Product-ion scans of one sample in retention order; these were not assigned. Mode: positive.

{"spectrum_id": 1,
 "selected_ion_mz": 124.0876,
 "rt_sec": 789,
 "mz": [123.093,124.039,124.087,124.111],
 "relInt": [16,21,100,4]}

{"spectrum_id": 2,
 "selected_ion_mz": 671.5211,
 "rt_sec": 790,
 "mz": [123.046,177.165,233.149,263.165,303.163,305.179,363.255,478.524,601.438,601.508,650.636,651.536,653.538,667.486,668.488,669.421,669.504,671.522],
 "relInt": [2,2,2,4,4,2,2,2,3,4,2,2,2,3,11,2,62,100]}

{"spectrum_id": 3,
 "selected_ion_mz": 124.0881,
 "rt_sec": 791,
 "mz": [84.041,124.088],
 "relInt": [2,100]}

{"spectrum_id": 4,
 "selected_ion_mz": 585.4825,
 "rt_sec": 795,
 "mz": [119.087,131.089,139.115,145.098,179.177,203.182,238.189,264.283,317.251,318.292,429.392,436.384,473.375,551.036,567.477,569.004,583.456,585.488],
 "relInt": [7,8,6,6,6,7,7,11,7,7,7,7,9,7,9,7,11,100]}

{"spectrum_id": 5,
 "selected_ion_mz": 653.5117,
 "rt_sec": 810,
 "mz": [145.101,179.112,181.124,233.153,268.312,273.145,280.263,287.211,294.204,297.270,344.236,346.247,347.258,589.498,596.960,651.393,651.496,653.509],
 "relInt": [3,4,4,3,3,3,3,4,3,3,5,12,5,3,3,5,78,100]}

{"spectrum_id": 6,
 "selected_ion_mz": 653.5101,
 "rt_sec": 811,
 "mz": [247.174,259.172,276.167,279.238,290.223,305.249,344.199,344.234,345.234,346.249,347.252,396.269,550.475,637.527,651.355,651.495,651.720,653.512],
 "relInt": [2,6,3,3,3,3,2,11,2,7,3,2,2,4,3,100,2,94]}

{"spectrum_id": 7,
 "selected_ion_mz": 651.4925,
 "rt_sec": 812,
 "mz": [95.083,151.079,175.109,187.112,192.973,287.170,307.264,308.261,315.201,342.216,344.237,345.233,346.250,347.252,613.523,648.542,649.490,651.494],
 "relInt": [3,7,3,3,3,3,5,3,3,5,20,6,10,3,4,3,9,100]}

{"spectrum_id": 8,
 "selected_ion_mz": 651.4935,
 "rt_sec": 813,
 "mz": [187.112,197.147,219.136,233.154,247.161,259.170,275.161,305.248,307.263,344.235,345.244,346.251,347.248,613.511,614.544,648.442,649.481,651.495],
 "relInt": [2,2,2,3,2,3,3,3,5,14,3,5,2,4,2,3,4,100]}

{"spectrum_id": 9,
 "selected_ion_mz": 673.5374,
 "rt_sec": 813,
 "mz": [159.092,175.113,194.122,233.160,261.230,263.165,275.163,291.210,311.270,338.275,631.389,655.410,669.496,670.511,671.521,671.633,671.806,673.534],
 "relInt": [3,3,3,3,3,6,2,3,3,4,3,4,3,16,60,3,3,100]}

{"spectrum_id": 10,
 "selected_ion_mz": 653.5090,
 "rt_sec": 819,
 "mz": [123.031,194.126,208.104,237.142,247.169,259.203,287.162,288.170,344.196,344.234,345.232,346.250,347.251,650.501,651.114,651.496,651.643,653.511],
 "relInt": [1,2,2,2,2,2,2,2,2,18,3,7,4,2,2,97,2,100]}

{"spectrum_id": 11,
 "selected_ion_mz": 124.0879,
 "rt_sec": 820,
 "mz": [123.091,124.040,124.088],
 "relInt": [4,15,100]}

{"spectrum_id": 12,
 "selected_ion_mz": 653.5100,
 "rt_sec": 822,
 "mz": [245.161,247.167,259.160,275.166,287.165,301.180,330.253,344.232,345.232,346.243,349.259,458.303,501.298,547.531,564.824,623.188,651.495,653.512],
 "relInt": [1,3,2,2,4,2,5,20,4,5,2,2,2,2,2,1,64,100]}

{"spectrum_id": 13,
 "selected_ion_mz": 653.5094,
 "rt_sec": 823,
 "mz": [149.097,221.120,233.152,247.169,249.177,273.152,275.166,287.167,301.177,307.266,344.234,345.236,346.210,346.246,347.260,348.263,651.494,653.507],
 "relInt": [2,2,3,2,2,2,2,3,2,1,8,4,2,9,2,1,50,100]}

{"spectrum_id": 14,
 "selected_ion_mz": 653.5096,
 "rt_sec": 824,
 "mz": [189.141,263.164,287.167,309.248,330.254,344.233,345.239,346.248,347.258,348.257,422.691,482.248,483.393,502.918,609.423,613.538,651.493,653.510],
 "relInt": [1,1,3,1,2,8,4,6,3,2,1,2,1,1,2,2,42,100]}

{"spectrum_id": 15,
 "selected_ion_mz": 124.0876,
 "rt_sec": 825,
 "mz": [123.096,123.362,124.039,124.087,124.212,124.561],
 "relInt": [14,5,20,100,3,4]}

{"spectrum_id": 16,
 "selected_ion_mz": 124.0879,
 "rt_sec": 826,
 "mz": [123.093,124.039,124.087],
 "relInt": [9,21,100]}

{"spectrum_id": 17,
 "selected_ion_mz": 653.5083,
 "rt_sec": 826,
 "mz": [81.070,177.135,185.137,194.130,233.157,261.213,273.146,307.261,344.230,345.245,346.247,347.258,348.264,349.269,609.426,651.490,651.557,653.509],
 "relInt": [2,2,2,2,2,2,2,3,9,3,7,4,2,3,2,23,3,100]}

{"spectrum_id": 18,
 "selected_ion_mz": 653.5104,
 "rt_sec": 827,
 "mz": [180.115,240.811,245.195,247.168,259.201,263.164,277.178,291.179,307.263,308.255,330.251,344.229,345.242,346.249,347.251,540.375,651.494,653.510],
 "relInt": [2,2,2,6,3,2,2,2,2,2,4,4,4,14,6,2,27,100]}

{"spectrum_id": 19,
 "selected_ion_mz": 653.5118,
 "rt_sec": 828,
 "mz": [137.054,161.134,180.121,194.135,223.131,233.156,247.167,291.193,301.184,342.224,344.234,345.236,346.245,347.256,348.267,609.424,651.495,653.510],
 "relInt": [3,2,2,2,2,4,3,2,2,2,6,4,7,2,3,2,14,100]}

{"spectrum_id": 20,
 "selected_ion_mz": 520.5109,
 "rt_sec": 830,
 "mz": [108.920,252.274,253.272,254.288,256.262,257.267,262.897,264.270,264.719,265.275,266.277,282.283,383.244,500.467,502.501,503.501,517.397,520.507],
 "relInt": [4,22,4,3,3,3,2,94,3,28,6,10,3,4,7,9,5,100]}

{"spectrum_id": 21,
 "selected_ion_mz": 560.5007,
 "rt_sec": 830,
 "mz": [119.081,209.193,263.239,282.283,310.100,345.205,352.319,360.212,363.378,449.378,457.274,488.435,545.478,546.490,557.447,557.526,558.486,560.500],
 "relInt": [2,2,1,1,2,1,2,2,1,2,2,1,2,1,4,1,2,100]}

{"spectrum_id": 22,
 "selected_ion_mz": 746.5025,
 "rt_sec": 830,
 "mz": [118.078,120.971,125.003,164.014,279.267,308.275,361.274,385.278,386.286,390.274,607.508,609.517,609.547,703.468,704.475,742.542,743.556,746.505],
 "relInt": [15,28,12,12,20,14,25,26,14,18,14,18,14,33,15,17,17,100]}

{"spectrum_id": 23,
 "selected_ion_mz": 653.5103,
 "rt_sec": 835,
 "mz": [179.105,194.131,203.142,219.135,220.154,234.163,247.167,259.202,275.162,296.243,307.265,344.235,346.245,347.250,348.264,615.530,651.499,653.509],
 "relInt": [1,1,1,1,1,1,5,1,1,1,1,1,3,1,2,1,5,100]}

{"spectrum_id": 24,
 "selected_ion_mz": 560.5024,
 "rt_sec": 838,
 "mz": [187.152,262.251,264.273,282.278,363.331,380.952,439.304,466.048,541.371,546.412,546.520,547.530,552.010,555.853,557.460,557.661,558.509,560.501],
 "relInt": [2,4,3,2,1,1,2,3,2,1,12,2,2,1,2,1,1,100]}

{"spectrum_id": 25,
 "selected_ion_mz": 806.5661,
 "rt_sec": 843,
 "mz": [124.999,146.983,184.075,185.084,293.254,445.326,643.604,745.456,747.527,785.581,802.596,802.886,803.215,803.558,803.883,804.043,804.553,806.566],
 "relInt": [6,3,100,2,2,2,2,3,2,2,2,11,12,8,6,2,7,74]}

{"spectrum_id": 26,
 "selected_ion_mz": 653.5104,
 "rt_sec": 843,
 "mz": [110.034,149.093,165.089,179.105,193.123,194.129,233.154,236.143,247.168,248.169,275.165,289.180,303.192,346.248,347.255,615.517,651.502,653.510],
 "relInt": [1,1,1,1,1,1,1,2,2,1,2,2,1,4,1,1,2,100]}

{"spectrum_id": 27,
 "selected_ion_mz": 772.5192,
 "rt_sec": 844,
 "mz": [121.105,132.097,149.136,163.988,164.009,176.990,184.075,241.206,340.299,463.218,631.508,632.515,728.463,729.469,730.479,769.562,770.477,770.520],
 "relInt": [23,30,21,20,32,32,100,22,20,30,42,34,21,91,20,37,22,49]}

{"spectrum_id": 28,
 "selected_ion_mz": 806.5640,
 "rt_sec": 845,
 "mz": [125.004,151.113,184.075,185.079,189.161,621.483,622.498,625.503,642.602,802.561,802.790,802.891,803.207,803.558,803.877,804.236,804.553,806.563],
 "relInt": [3,3,100,7,3,3,3,2,3,2,2,12,7,9,4,3,24,64]}

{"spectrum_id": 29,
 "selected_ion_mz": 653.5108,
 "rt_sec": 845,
 "mz": [179.105,194.126,195.125,208.143,222.123,233.151,236.138,247.167,250.157,275.162,276.163,289.180,303.193,317.212,346.249,615.536,651.463,653.510],
 "relInt": [1,1,1,1,1,2,1,3,1,3,1,3,1,1,4,1,1,100]}

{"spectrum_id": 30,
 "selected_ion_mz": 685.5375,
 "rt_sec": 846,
 "mz": [173.134,224.131,263.162,279.235,305.118,311.249,375.264,481.407,485.403,524.872,597.528,669.558,672.934,682.538,683.448,683.509,683.600,685.538],
 "relInt": [5,3,5,3,3,3,4,3,3,3,3,4,3,14,3,7,5,100]}

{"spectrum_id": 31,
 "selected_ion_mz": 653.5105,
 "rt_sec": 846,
 "mz": [110.034,137.054,166.100,179.107,194.129,220.145,233.153,247.173,248.170,259.204,275.163,289.183,290.183,303.236,346.251,347.248,651.492,653.509],
 "relInt": [1,1,1,1,4,1,1,1,1,1,2,1,1,1,6,1,2,100]}

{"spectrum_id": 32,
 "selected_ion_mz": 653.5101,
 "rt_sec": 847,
 "mz": [179.109,194.130,247.168,275.160,289.182,291.196,330.253,345.236,346.249,347.257,348.261,443.306,615.532,651.497,653.511],
 "relInt": [1,1,2,3,2,1,1,1,3,1,1,1,1,1,100]}

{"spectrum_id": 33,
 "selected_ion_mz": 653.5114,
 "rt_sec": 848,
 "mz": [165.093,175.112,179.107,194.130,223.127,236.142,245.170,247.133,247.168,259.200,275.163,276.168,289.179,307.268,330.252,346.250,347.257,653.509],
 "relInt": [1,1,1,1,1,1,1,1,2,1,2,1,2,1,1,4,1,100]}

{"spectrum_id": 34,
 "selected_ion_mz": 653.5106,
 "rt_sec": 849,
 "mz": [110.034,151.073,175.114,179.104,194.130,231.175,247.162,275.163,276.166,289.177,290.188,330.256,346.250,347.258,348.261,616.538,651.491,653.510],
 "relInt": [1,1,1,1,1,1,1,3,1,2,1,1,6,1,1,1,1,100]}

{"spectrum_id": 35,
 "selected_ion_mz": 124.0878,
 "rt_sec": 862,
 "mz": [123.095,123.968,124.037,124.087],
 "relInt": [14,12,14,100]}

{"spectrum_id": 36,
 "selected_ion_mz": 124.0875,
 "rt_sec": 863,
 "mz": [83.061,124.087],
 "relInt": [8,100]}

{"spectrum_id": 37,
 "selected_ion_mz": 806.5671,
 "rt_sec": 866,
 "mz": [124.999,146.983,184.075,185.080,599.482,621.484,622.490,642.605,745.474,746.486,791.261,802.886,803.209,803.480,803.559,803.875,804.546,806.565],
 "relInt": [5,5,100,5,3,9,5,3,9,5,3,7,8,4,9,4,56,58]}

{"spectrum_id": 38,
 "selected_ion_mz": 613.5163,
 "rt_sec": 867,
 "mz": [115.086,189.163,213.130,223.130,233.223,263.165,264.217,299.243,300.289,319.243,334.293,423.314,473.396,475.422,552.491,597.518,611.507,613.514],
 "relInt": [3,2,3,3,3,9,3,3,3,3,2,2,3,3,2,2,19,100]}

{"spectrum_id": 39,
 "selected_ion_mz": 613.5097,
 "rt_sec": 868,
 "mz": [143.089,163.150,195.053,223.132,224.134,263.155,314.293,317.220,353.247,419.385,473.391,474.443,513.431,514.435,598.433,610.872,611.497,613.518],
 "relInt": [2,2,2,7,2,5,3,2,2,3,2,3,2,3,3,2,12,100]}

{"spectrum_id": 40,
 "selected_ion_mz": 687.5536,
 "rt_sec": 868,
 "mz": [185.077,208.146,307.875,390.262,418.345,421.958,448.352,467.305,487.407,524.839,659.038,666.571,667.658,683.549,684.567,685.537,685.813,687.555],
 "relInt": [4,5,4,3,4,3,4,5,7,4,4,4,4,6,17,11,5,100]}

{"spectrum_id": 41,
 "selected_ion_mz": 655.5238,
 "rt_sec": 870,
 "mz": [97.101,175.159,179.104,189.115,287.165,330.249,344.236,348.266,368.984,377.295,379.275,580.195,608.195,617.540,648.187,652.508,653.508,655.525],
 "relInt": [2,2,2,2,2,3,2,3,2,2,2,2,2,3,2,3,57,100]}

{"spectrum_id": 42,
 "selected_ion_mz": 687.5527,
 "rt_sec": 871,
 "mz": [104.075,134.028,143.884,164.011,229.140,263.172,325.219,351.241,447.388,487.420,525.353,525.856,563.377,684.557,685.155,685.539,685.828,687.549],
 "relInt": [3,3,3,3,3,3,3,4,9,4,3,4,3,19,6,19,5,100]}

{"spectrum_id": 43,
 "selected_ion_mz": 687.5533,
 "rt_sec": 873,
 "mz": [184.068,263.170,296.135,439.307,491.802,506.332,549.476,554.882,587.458,611.419,683.559,684.563,685.146,685.429,685.479,685.544,685.614,687.553],
 "relInt": [3,2,3,2,2,3,2,2,2,2,3,11,2,4,3,5,2,100]}

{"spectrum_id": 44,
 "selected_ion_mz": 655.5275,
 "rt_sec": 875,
 "mz": [128.043,224.136,233.153,237.135,263.235,276.164,287.159,330.252,345.232,347.253,447.518,618.546,632.247,640.851,648.998,653.376,653.507,655.525],
 "relInt": [1,2,2,2,2,1,2,2,2,2,1,2,1,2,2,2,40,100]}

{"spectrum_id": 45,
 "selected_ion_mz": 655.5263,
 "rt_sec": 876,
 "mz": [110.032,149.092,180.112,194.129,261.230,263.243,275.162,287.157,301.173,318.692,345.230,346.251,347.265,433.406,648.817,653.413,653.513,655.525],
 "relInt": [1,1,2,1,1,1,1,1,1,1,1,2,2,1,1,2,20,100]}

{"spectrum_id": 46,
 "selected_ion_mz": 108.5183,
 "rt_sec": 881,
 "mz": [89.953,97.009,97.950,98.013,98.949,106.016],
 "relInt": [74,100,44,74,85,85]}

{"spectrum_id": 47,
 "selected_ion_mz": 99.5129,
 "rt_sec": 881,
 "mz": [79.995,88.004,88.058,89.002,92.005,97.009,98.008],
 "relInt": [4,58,7,5,5,100,8]}

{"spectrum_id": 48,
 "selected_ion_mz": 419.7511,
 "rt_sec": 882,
 "mz": [86.098,125.000,131.002,157.016,163.018,181.025,184.076,203.025,229.041,241.039,358.170,359.174,361.167,362.169,363.167,389.253,390.255,419.747],
 "relInt": [25,26,16,17,54,20,59,22,34,14,41,40,100,19,22,29,26,15]}

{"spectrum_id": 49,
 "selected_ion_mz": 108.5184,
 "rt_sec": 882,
 "mz": [85.008,86.947,87.006,88.005,89.008,96.009,97.012,98.000,98.014,98.041,98.073,99.946,100.059],
 "relInt": [30,24,86,31,26,71,100,22,90,24,10,13,9]}

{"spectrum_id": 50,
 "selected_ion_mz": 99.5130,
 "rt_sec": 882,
 "mz": [74.938,87.004,88.005,89.003,89.040,93.997,96.015,97.011,98.008],
 "relInt": [13,16,36,7,5,9,23,100,41]}

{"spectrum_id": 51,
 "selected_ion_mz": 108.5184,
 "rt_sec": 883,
 "mz": [77.999,79.002,86.009,87.003,87.069,88.005,89.008,90.949,96.010,98.013,98.954,99.011,100.014,101.015,105.031,106.015],
 "relInt": [8,10,17,100,7,14,8,4,63,77,16,26,8,8,10,11]}

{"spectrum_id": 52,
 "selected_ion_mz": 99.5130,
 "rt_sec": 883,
 "mz": [78.999,79.020,87.004,88.004,90.947,92.951,93.003,96.008,97.010,98.005],
 "relInt": [15,6,19,22,4,3,6,6,100,35]}

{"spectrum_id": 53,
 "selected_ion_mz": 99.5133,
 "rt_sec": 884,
 "mz": [77.999,78.998,79.095,87.005,88.005,88.024,91.007,96.012,97.009,98.006],
 "relInt": [6,5,3,52,42,16,4,24,100,12]}

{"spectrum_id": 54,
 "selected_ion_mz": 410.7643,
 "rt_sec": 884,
 "mz": [86.096,125.003,162.947,163.018,180.959,184.077,216.983,331.217,343.197,344.202,345.204,361.206,362.209,371.267,371.767,372.274,380.266,410.765],
 "relInt": [9,7,3,9,3,3,3,5,100,20,3,47,10,12,3,4,8,49]}

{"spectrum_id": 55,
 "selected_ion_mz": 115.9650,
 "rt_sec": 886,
 "mz": [74.933,92.951,96.022,102.945,110.960,113.039,113.972,115.965],
 "relInt": [7,12,16,8,4,6,12,100]}

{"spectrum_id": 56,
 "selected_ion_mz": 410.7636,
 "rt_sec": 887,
 "mz": [86.097,125.001,163.017,331.222,335.203,337.208,339.223,340.226,343.125,343.196,344.203,357.236,361.206,362.208,362.261,371.273,371.771,410.765],
 "relInt": [6,9,6,4,7,6,10,5,4,100,17,5,35,8,5,18,5,62]}

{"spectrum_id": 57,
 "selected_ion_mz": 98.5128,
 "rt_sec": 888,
 "mz": [78.000,81.032,86.007,87.005,87.097,88.023,90.946,91.025,92.949,95.014,96.010,97.010],
 "relInt": [22,2,16,100,3,4,3,4,3,11,47,17]}

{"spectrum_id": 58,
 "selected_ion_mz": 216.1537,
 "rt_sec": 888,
 "mz": [112.989,131.008,133.929,149.016,150.020,167.025,169.107,177.012,178.119,183.120,184.145,192.129,193.139,195.023,202.143,205.145,206.131,207.136],
 "relInt": [16,24,15,58,19,29,15,36,25,27,20,95,71,99,100,21,22,21]}

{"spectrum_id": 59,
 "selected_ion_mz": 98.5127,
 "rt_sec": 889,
 "mz": [78.000,86.009,86.946,87.005,87.936,87.959,90.005,90.947,95.013,96.010,97.011],
 "relInt": [20,12,5,86,2,2,4,2,8,100,7]}

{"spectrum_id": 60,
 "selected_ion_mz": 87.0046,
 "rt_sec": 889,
 "mz": [75.010,80.015],
 "relInt": [100,45]}

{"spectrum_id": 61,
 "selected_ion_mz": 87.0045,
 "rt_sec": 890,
 "mz": [75.009,77.998,82.981,84.015,87.004],
 "relInt": [17,22,9,100,18]}

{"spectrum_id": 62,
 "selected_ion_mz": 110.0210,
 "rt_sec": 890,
 "mz": [77.998,78.999,79.993,86.006,87.004,87.104,88.005,90.949,95.013,96.010,97.011,98.015,99.014,99.948,100.012,105.015,108.016,110.021],
 "relInt": [8,2,2,4,100,1,4,3,5,62,6,8,23,6,3,7,1,2]}

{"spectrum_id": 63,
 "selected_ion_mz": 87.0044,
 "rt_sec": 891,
 "mz": [75.010,77.002,84.015,85.009],
 "relInt": [60,61,100,69]}

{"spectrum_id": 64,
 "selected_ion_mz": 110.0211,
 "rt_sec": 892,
 "mz": [77.998,86.005,87.004,88.004,90.008,95.012,96.009,96.056,97.010,98.013,99.013,99.947,100.014,105.015,106.015,108.020],
 "relInt": [14,2,100,1,1,8,54,1,5,9,22,2,1,5,3,4]}

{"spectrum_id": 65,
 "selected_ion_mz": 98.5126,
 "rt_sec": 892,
 "mz": [77.999,78.998,82.997,87.004,87.044,90.948,95.008,95.983,96.010,97.011],
 "relInt": [9,3,4,94,3,5,11,3,100,5]}

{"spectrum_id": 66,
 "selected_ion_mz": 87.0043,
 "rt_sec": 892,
 "mz": [75.008,82.907,84.015,87.003],
 "relInt": [39,15,100,45]}

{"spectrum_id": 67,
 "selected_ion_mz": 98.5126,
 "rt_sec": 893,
 "mz": [77.998,82.995,86.010,87.005,87.073,89.951,90.010,90.948,95.012,96.010,97.010],
 "relInt": [8,2,3,83,3,3,2,5,3,100,16]}

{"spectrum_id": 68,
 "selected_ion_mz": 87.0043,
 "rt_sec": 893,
 "mz": [75.009,78.000,83.012,84.014,87.007],
 "relInt": [86,17,25,100,25]}

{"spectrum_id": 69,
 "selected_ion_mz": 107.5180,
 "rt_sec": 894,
 "mz": [75.010,77.997,82.984,84.014,85.985,86.123,87.003,93.022,95.011,96.011,102.028,105.029],
 "relInt": [10,9,8,31,5,7,8,100,16,8,10,20]}

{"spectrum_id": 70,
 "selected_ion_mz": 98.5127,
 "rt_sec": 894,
 "mz": [77.960,77.998,86.006,87.005,87.988,88.004,90.949,95.012,96.010,97.010],
 "relInt": [2,4,5,100,3,4,3,8,67,7]}

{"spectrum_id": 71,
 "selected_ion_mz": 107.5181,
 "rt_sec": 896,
 "mz": [77.998,84.015,85.991,86.007,92.956,93.020,94.021,95.017,105.031],
 "relInt": [8,49,11,67,6,100,9,13,25]}

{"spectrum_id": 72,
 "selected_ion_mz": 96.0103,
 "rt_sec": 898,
 "mz": [78.000,82.998,83.039,86.007,87.005,90.954,93.021,96.009],
 "relInt": [10,4,4,30,100,4,7,46]}

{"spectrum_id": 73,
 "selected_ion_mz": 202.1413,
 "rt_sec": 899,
 "mz": [90.948,97.967,113.963,114.973,118.944,128.937,128.951,135.947,136.955,153.957,158.965,176.977,177.959,177.981,178.115,188.124,195.967,202.142],
 "relInt": [20,20,26,25,68,25,17,37,41,17,100,51,55,22,37,21,32,25]}

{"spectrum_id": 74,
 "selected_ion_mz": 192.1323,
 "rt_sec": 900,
 "mz": [102.950,115.954,123.966,125.990,135.044,148.952,148.993,150.993,160.955,163.974,164.989,165.988,166.980,168.946,183.125,187.105,189.206,190.105],
 "relInt": [27,27,30,23,64,29,61,34,41,24,100,27,28,28,45,23,23,25]}

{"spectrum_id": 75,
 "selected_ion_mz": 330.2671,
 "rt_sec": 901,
 "mz": [79.055,93.068,97.100,111.114,135.117,177.167,226.895,227.201,229.064,247.243,265.250,266.256,311.291,312.298,313.298,328.170,328.246,330.265],
 "relInt": [3,8,3,3,3,3,3,4,3,10,27,5,100,15,5,3,9,54]}

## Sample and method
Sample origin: Mus musculus
MS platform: maXis
Preparation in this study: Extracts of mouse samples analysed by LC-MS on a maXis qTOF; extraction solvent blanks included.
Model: MUP-uPA
Genotype: Cd8a knockout
Data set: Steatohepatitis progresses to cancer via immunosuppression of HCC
